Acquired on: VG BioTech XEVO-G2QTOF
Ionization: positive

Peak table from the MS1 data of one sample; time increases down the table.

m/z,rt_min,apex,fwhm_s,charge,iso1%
1268.634,5.52,7.0e2,1,-,-
281.155,5.52,6.4e2,1,-,-
1202.955,5.52,6.0e2,4,1,37
1005.541,5.52,5.8e2,1,-,-
618.255,5.52,5.2e2,1,-,-
1088.478,5.52,5.0e2,1,-,-
487.268,5.52,1.7e3,2,1,33
618.264,5.52,5.9e2,3,-,-
1183.952,5.52,5.3e2,2,-,-
1162.471,5.53,6.2e2,1,-,-
379.121,5.53,6.3e2,5,-,-
1068.483,5.53,6.0e2,2,-,-
450.240,5.53,1.1e3,1,-,-
1152.473,5.53,7.9e2,2,1,61
1348.582,5.53,7.3e2,2,-,-
1161.998,5.53,7.2e2,1,-,-
1049.473,5.53,5.5e2,1,-,-
1185.464,5.53,7.2e2,1,-,-
1453.581,5.53,6.5e2,4,-,-
1366.590,5.54,1.2e3,1,-,-
1107.519,5.54,6.3e2,1,-,-
707.372,5.54,5.7e2,2,-,-
1067.485,5.54,7.4e2,1,-,-
1462.105,5.54,5.4e2,1,-,-
1205.450,5.54,1.0e3,2,-,-
1193.961,5.54,5.1e2,1,-,-
1184.428,5.54,1.1e3,1,-,-
1124.523,5.54,5.3e2,2,-,-
1193.453,5.54,8.7e2,2,-,-
1152.984,5.54,6.0e2,1,-,-
1162.488,5.54,5.3e2,1,-,-
1183.470,5.55,1.4e3,1,-,-
1067.466,5.55,1.0e3,1,-,-
529.188,5.55,1.0e3,3,-,-
171.093,5.55,6.8e2,1,-,-
413.211,5.55,5.2e2,1,-,-
1347.601,5.55,5.0e2,1,-,-
450.234,5.55,1.3e3,3,-,-
1185.451,5.55,1.2e3,1,-,-
432.227,5.55,6.4e2,2,-,-
1124.490,5.55,5.5e2,1,-,-
1123.530,5.55,1.3e3,1,-,-
1152.970,5.55,7.9e2,2,-,-
1041.525,5.55,6.2e2,2,-,-
1462.075,5.55,5.0e2,2,-,-
1201.942,5.55,8.0e2,1,-,-
618.257,5.55,7.4e2,2,-,-
1202.968,5.55,6.1e2,1,-,-
1023.540,5.55,6.0e2,1,-,-
586.240,5.56,7.7e2,0,-,-
548.208,5.56,9.4e2,2,-,-
574.289,5.56,8.8e2,2,-,-
505.277,5.56,7.7e2,1,-,-
639.184,5.56,5.5e2,3,-,-
487.266,5.56,1.8e3,3,-,-
566.226,5.56,7.8e2,2,-,-
1368.603,5.56,5.1e2,2,-,-
1005.523,5.57,7.4e2,2,-,-
1087.497,5.57,1.0e3,2,-,-
567.212,5.57,6.0e2,1,-,-
1124.500,5.57,4.9e2,2,1,43
1123.518,5.57,9.8e2,2,-,-
281.154,5.57,7.0e2,4,-,-
1205.463,5.58,8.7e2,1,-,-
439.292,5.58,1.0e3,1,-,-
1087.477,5.58,9.7e2,2,-,-
275.200,5.58,1.3e3,3,1,22
203.176,5.58,9.3e2,1,-,-
1123.482,5.58,7.6e2,2,-,-
567.223,5.58,6.9e2,2,-,-
171.092,5.58,6.1e2,1,-,-
433.238,5.59,8.3e2,3,-,-
1165.427,5.59,9.4e2,1,-,-
626.265,5.59,5.3e2,2,-,-
505.266,5.59,5.2e2,3,-,-
639.194,5.59,5.4e2,5,-,-
1069.481,5.59,6.8e2,4,1,46
1104.495,5.59,1.0e3,1,-,-
470.263,5.59,7.6e2,2,-,-
665.292,5.59,6.3e2,1,1,54
586.220,5.59,6.1e2,2,-,-
625.256,5.60,1.5e3,2,-,-
665.300,5.60,1.1e3,3,-,-
421.273,5.60,6.2e2,1,-,-
634.403,5.60,6.0e2,1,-,-
397.135,5.60,1.0e3,1,-,-
439.284,5.60,1.0e3,1,-,-
470.258,5.60,5.5e2,1,-,-
201.163,5.60,6.9e2,5,-,-
1204.427,5.60,5.4e2,1,-,-
209.118,5.61,8.6e2,3,-,-
317.173,5.61,7.9e2,1,-,-
633.399,5.61,1.2e3,3,-,-
643.265,5.61,9.3e2,3,-,-
595.225,5.61,8.6e2,1,-,-
625.271,5.61,6.1e2,1,-,-
643.279,5.61,5.4e2,1,-,-
487.263,5.62,9.0e2,2,-,-
265.160,5.62,7.8e2,2,-,-
203.180,5.62,1.7e3,4,-,-
1072.494,5.63,8.0e2,1,-,-
575.278,5.63,6.2e2,2,-,-
478.271,5.63,5.2e2,2,-,-
468.244,5.63,5.1e2,1,-,-
719.333,5.63,5.0e2,1,-,-
435.256,5.63,1.2e3,1,-,-
594.244,5.63,7.2e2,1,-,-
181.122,5.63,5.2e2,1,-,-
625.260,5.63,5.0e2,2,-,-
1071.501,5.64,1.4e3,3,-,-
585.216,5.64,7.9e2,1,-,-
267.175,5.64,7.7e2,3,-,-
1202.455,5.64,7.6e2,1,-,-
594.249,5.64,6.4e2,1,-,-
485.270,5.64,6.4e2,1,-,-
643.394,5.64,5.9e2,2,1,47
551.289,5.64,5.7e2,2,-,-
719.325,5.64,9.1e2,1,-,-
506.315,5.64,5.6e2,3,-,-
431.217,5.64,5.3e2,1,-,-
221.190,5.64,1.1e3,3,-,-
1071.481,5.64,6.9e2,1,-,-
472.277,5.64,6.4e2,2,-,-
596.254,5.64,6.0e2,1,-,-
1072.504,5.64,5.7e2,2,-,-
584.219,5.65,1.0e3,1,-,-
484.313,5.65,6.0e2,1,-,-
547.199,5.65,5.0e2,1,-,-
575.289,5.65,8.9e2,2,-,-
643.385,5.65,7.9e2,3,-,-
471.273,5.65,1.8e3,1,-,-
255.211,5.65,9.6e2,2,-,-
719.336,5.65,9.0e2,1,-,-
267.181,5.65,5.0e2,1,-,-
391.120,5.65,5.3e2,1,-,-
483.312,5.65,1.6e3,2,-,-
576.295,5.66,5.0e2,1,-,-
435.253,5.66,1.5e3,4,1,33
424.293,5.66,6.7e2,3,-,-
158.962,5.66,6.3e2,5,-,-
594.241,5.66,5.7e2,2,-,-
109.029,5.66,5.2e2,1,-,-
1073.525,5.66,7.9e2,1,-,-
455.267,5.66,6.1e2,2,-,-
571.188,5.67,9.0e2,2,-,-
576.306,5.67,5.1e2,1,-,-
277.217,5.67,1.1e3,2,-,-
409.134,5.67,1.1e3,3,-,-
219.176,5.67,5.3e2,2,-,-
1073.510,5.67,1.4e3,2,-,-
127.039,5.67,1.2e3,5,-,-
594.309,5.67,1.2e3,2,-,-
625.257,5.67,9.2e2,3,1,38
534.342,5.67,5.0e2,1,-,-
187.060,5.67,1.6e3,3,-,-
721.338,5.67,1.3e3,2,-,-
426.310,5.67,1.0e3,1,-,-
533.221,5.67,6.0e2,2,-,-
391.124,5.67,1.5e3,3,1,23
169.049,5.68,7.6e2,3,-,-
109.028,5.68,6.0e2,4,-,-
1074.519,5.68,7.1e2,2,-,-
467.316,5.69,9.6e2,3,1,26
487.265,5.69,7.8e2,1,-,-
277.214,5.69,6.9e2,1,-,-
483.306,5.69,6.7e2,1,-,-
1074.502,5.69,5.1e2,1,-,-
520.292,5.69,1.0e3,3,-,-
1237.582,5.69,6.4e2,3,-,-
1104.492,5.69,6.4e2,1,-,-
991.549,5.69,8.7e2,1,-,-
595.231,5.69,6.0e2,1,-,-
541.218,5.69,5.3e2,1,1,45
733.390,5.69,5.3e2,0,-,-
1103.488,5.70,8.9e2,2,-,-
974.546,5.70,7.6e2,1,-,-
409.139,5.70,5.1e2,1,-,-
265.161,5.70,7.3e2,2,-,-
265.159,5.70,1.1e3,3,-,-
519.329,5.70,5.3e2,1,-,-
431.221,5.71,6.9e2,3,-,-
1073.542,5.71,6.3e2,1,-,-
969.495,5.71,5.1e2,3,-,-
317.174,5.71,8.2e2,3,1,22
444.313,5.71,5.4e2,3,-,-
415.228,5.71,7.2e2,1,-,-
532.318,5.71,7.0e2,3,1,33
1271.640,5.71,6.4e2,1,-,-
1269.646,5.71,1.6e3,2,-,-
973.530,5.71,1.5e3,3,-,-
434.242,5.71,6.9e2,4,-,-
541.218,5.71,5.5e2,2,-,-
971.516,5.71,5.9e2,2,-,-
453.256,5.71,7.3e2,2,-,-
992.529,5.71,5.5e2,2,-,-
487.265,5.72,1.3e3,3,-,-
1269.674,5.72,9.7e2,3,-,-
253.193,5.72,9.4e2,2,-,-
1253.619,5.72,5.3e2,3,-,-
987.506,5.72,5.3e2,2,-,-
805.343,5.72,1.5e3,4,-,-
1270.647,5.72,1.4e3,2,-,-
281.154,5.72,1.1e3,4,-,-
1251.640,5.72,1.1e3,2,1,64
653.339,5.72,1.1e3,1,1,38
519.336,5.72,9.3e2,2,-,-
1071.510,5.72,8.7e2,2,1,77
1333.616,5.72,6.1e2,2,-,-
171.100,5.72,9.5e2,6,-,-
187.097,5.72,6.9e2,3,-,-
468.240,5.72,6.7e2,2,-,-
583.227,5.72,5.2e2,3,-,-
501.322,5.74,1.4e3,3,-,-
532.327,5.74,1.3e3,3,1,28
273.221,5.74,1.2e3,3,1,20
459.310,5.74,8.9e2,4,-,-
251.177,5.74,7.2e2,2,-,-
583.218,5.74,5.4e2,2,-,-
1351.614,5.74,1.7e3,4,1,85
1071.486,5.74,8.4e2,3,-,-
749.391,5.74,6.5e2,2,-,-
231.050,5.74,6.5e2,4,-,-
504.294,5.74,6.5e2,3,-,-
255.210,5.75,1.8e3,3,-,-
290.088,5.75,5.2e2,4,-,-
519.331,5.75,7.6e2,1,1,44
551.284,5.75,6.6e2,4,-,-
203.185,5.75,6.3e2,1,-,-
111.019,5.75,6.2e2,2,-,-
806.350,5.75,6.0e2,3,1,37
255.216,5.75,7.4e2,0,-,-
407.294,5.76,6.5e2,1,-,-
568.237,5.76,8.9e2,1,-,-
267.175,5.76,7.9e2,3,-,-
805.328,5.76,6.8e2,1,-,-
590.284,5.76,9.7e2,1,-,-
201.163,5.76,7.6e2,6,-,-
1353.623,5.76,5.6e2,5,-,-
1087.510,5.77,1.7e3,1,-,-
449.220,5.77,6.6e2,0,-,-
1073.525,5.77,6.5e2,1,-,-
467.234,5.77,8.4e2,1,1,28
301.216,5.77,7.9e2,2,-,-
501.327,5.77,6.4e2,2,-,-
708.384,5.77,5.4e2,1,-,-
550.221,5.77,1.4e3,1,-,-
465.225,5.78,1.0e3,1,-,-
203.180,5.78,8.9e2,3,-,-
1334.600,5.78,6.2e2,1,1,41
471.266,5.78,5.3e2,1,-,-
1086.494,5.78,5.1e2,1,-,-
570.232,5.78,8.5e2,1,-,-
602.264,5.78,6.9e2,2,-,-
265.158,5.78,8.5e2,1,-,-
1085.466,5.78,7.8e2,1,1,75
612.282,5.79,5.6e2,3,-,-
1037.499,5.79,5.4e2,1,-,-
1055.505,5.79,9.9e2,1,-,-
1333.605,5.79,7.7e2,4,1,88
1088.481,5.79,6.2e2,2,-,-
735.318,5.79,6.3e2,1,-,-
534.211,5.79,5.6e2,3,-,-
1092.510,5.79,5.3e2,1,-,-
1036.470,5.79,1.3e3,1,-,-
465.230,5.79,9.0e2,1,-,-
705.362,5.79,7.9e2,1,-,-
453.256,5.79,6.9e2,3,-,-
467.239,5.79,1.2e3,2,1,23
999.483,5.79,5.0e2,1,-,-
1085.476,5.80,7.9e2,2,1,68
449.231,5.80,7.8e2,4,-,-
974.546,5.80,7.6e2,1,-,-
1333.624,5.80,7.4e2,1,-,-
405.280,5.80,6.0e2,1,-,-
602.275,5.80,5.8e2,2,-,-
623.194,5.80,5.6e2,4,-,-
937.526,5.80,7.2e2,2,1,57
955.510,5.80,5.3e2,1,-,-
442.304,5.80,1.1e3,2,-,-
416.232,5.80,8.3e2,4,-,-
973.544,5.80,7.6e2,1,-,-
440.288,5.80,7.3e2,3,-,-
1154.473,5.80,7.1e2,1,-,-
125.059,5.80,5.7e2,4,-,-
297.185,5.80,5.0e2,2,-,-
705.348,5.80,1.4e3,2,1,38
513.195,5.80,1.4e3,5,-,-
1115.438,5.80,1.3e3,3,-,-
1092.522,5.80,9.2e2,1,-,-
736.311,5.80,6.8e2,1,-,-
955.533,5.80,6.5e2,1,-,-
1055.521,5.80,6.4e2,1,-,-
397.219,5.80,5.8e2,1,-,-
1097.423,5.81,1.1e3,3,-,-
1135.433,5.81,8.1e2,1,-,-
459.306,5.81,5.4e2,1,-,-
1173.479,5.81,1.3e3,2,-,-
765.371,5.81,1.2e3,3,1,48
431.222,5.81,1.0e3,3,-,-
1116.437,5.81,7.5e2,4,1,45
1098.420,5.81,7.0e2,1,1,64
405.272,5.81,6.9e2,1,-,-
1349.598,5.81,6.5e2,3,-,-
1085.496,5.81,5.7e2,1,-,-
514.201,5.81,6.0e2,1,-,-
999.460,5.81,1.0e3,3,-,-
151.076,5.81,8.6e2,5,-,-
991.543,5.81,6.5e2,5,-,-
1351.597,5.82,8.1e2,1,1,114
95.086,5.82,5.7e2,3,-,-
735.308,5.82,1.4e3,6,-,-
937.513,5.82,9.7e2,3,-,-
1098.437,5.82,5.9e2,2,-,-
602.272,5.82,8.4e2,2,1,33
973.538,5.82,1.4e3,1,1,33
382.141,5.82,9.1e2,5,-,-
471.261,5.82,6.2e2,2,-,-
570.231,5.83,1.7e3,4,-,-
707.364,5.83,9.5e2,3,1,32
1019.473,5.83,5.8e2,1,-,-
1170.973,5.83,5.1e2,3,-,-
1092.510,5.83,1.4e3,1,1,29
431.228,5.83,6.5e2,1,1,41
397.217,5.83,5.3e2,2,-,-
1074.509,5.83,8.0e2,2,-,-
284.171,5.83,5.6e2,3,-,-
973.530,5.84,1.5e3,3,-,-
489.276,5.84,5.4e2,3,-,-
919.489,5.84,5.4e2,1,1,82
956.513,5.84,5.1e2,1,1,45
1097.450,5.84,5.8e2,1,-,-
1153.483,5.84,8.1e2,2,-,-
532.327,5.84,8.0e2,2,-,-
1056.499,5.84,8.0e2,4,-,-
363.127,5.84,5.2e2,1,-,-
999.468,5.84,5.0e2,1,1,90
1173.471,5.84,1.4e3,3,-,-
423.285,5.84,8.5e2,2,-,-
1115.448,5.84,6.5e2,2,-,-
955.518,5.84,8.5e2,3,-,-
471.258,5.85,6.2e2,1,-,-
602.266,5.85,9.7e2,3,-,-
126.099,5.85,9.3e2,7,-,-
319.190,5.85,1.5e3,3,1,20
533.208,5.85,8.1e2,1,-,-
973.549,5.85,7.3e2,1,-,-
570.243,5.85,7.3e2,2,-,-
974.536,5.85,7.1e2,2,-,-
1074.530,5.85,5.0e2,1,-,-
1115.424,5.85,4.9e2,1,-,-
1092.517,5.86,1.3e3,3,-,-
1056.489,5.86,5.6e2,2,-,-
416.230,5.86,6.0e2,4,-,-
1135.441,5.86,1.2e3,2,-,-
284.170,5.86,7.1e2,1,-,-
301.180,5.87,1.7e3,5,-,-
532.333,5.87,9.3e2,1,1,28
602.255,5.87,8.9e2,2,-,-
574.288,5.87,8.6e2,1,-,-
1055.524,5.87,5.6e2,1,-,-
973.521,5.87,8.6e2,1,-,-
107.086,5.87,7.3e2,8,-,-
171.090,5.87,6.1e2,1,-,-
630.305,5.87,5.3e2,1,-,-
431.221,5.88,1.2e3,3,-,-
467.241,5.88,8.2e2,2,-,-
203.179,5.88,7.9e2,5,-,-
95.085,5.88,5.6e2,1,-,-
1037.488,5.88,8.1e2,1,1,63
407.292,5.88,7.0e2,3,-,-
551.215,5.88,4.9e2,2,-,-
267.175,5.88,8.2e2,2,-,-
574.293,5.88,5.3e2,2,-,-
623.195,5.88,8.4e2,3,-,-
532.328,5.89,1.0e3,4,-,-
570.235,5.89,1.3e3,1,-,-
973.532,5.89,7.5e2,2,-,-
434.235,5.89,6.8e2,1,-,-
1056.505,5.89,5.7e2,2,-,-
450.237,5.89,1.3e3,3,-,-
171.093,5.89,5.6e2,2,-,-
504.298,5.89,7.2e2,4,1,26
435.253,5.90,1.2e3,3,-,-
467.229,5.90,5.4e2,1,-,-
735.293,5.90,7.9e2,1,-,-
265.159,5.90,1.8e3,3,1,26
471.272,5.90,1.5e3,4,-,-
453.264,5.90,1.4e3,4,1,27
1037.488,5.90,5.9e2,1,-,-
570.225,5.90,7.2e2,1,-,-
284.174,5.91,1.0e3,3,-,-
1134.427,5.91,5.5e2,1,-,-
415.220,5.91,9.1e2,1,-,-
467.240,5.91,8.4e2,2,-,-
735.304,5.91,7.6e2,1,-,-
623.192,5.92,6.3e2,2,-,-
151.077,5.92,6.2e2,1,-,-
1151.450,5.92,1.3e3,1,-,-
415.231,5.92,7.5e2,3,-,-
1134.465,5.92,5.4e2,1,-,-
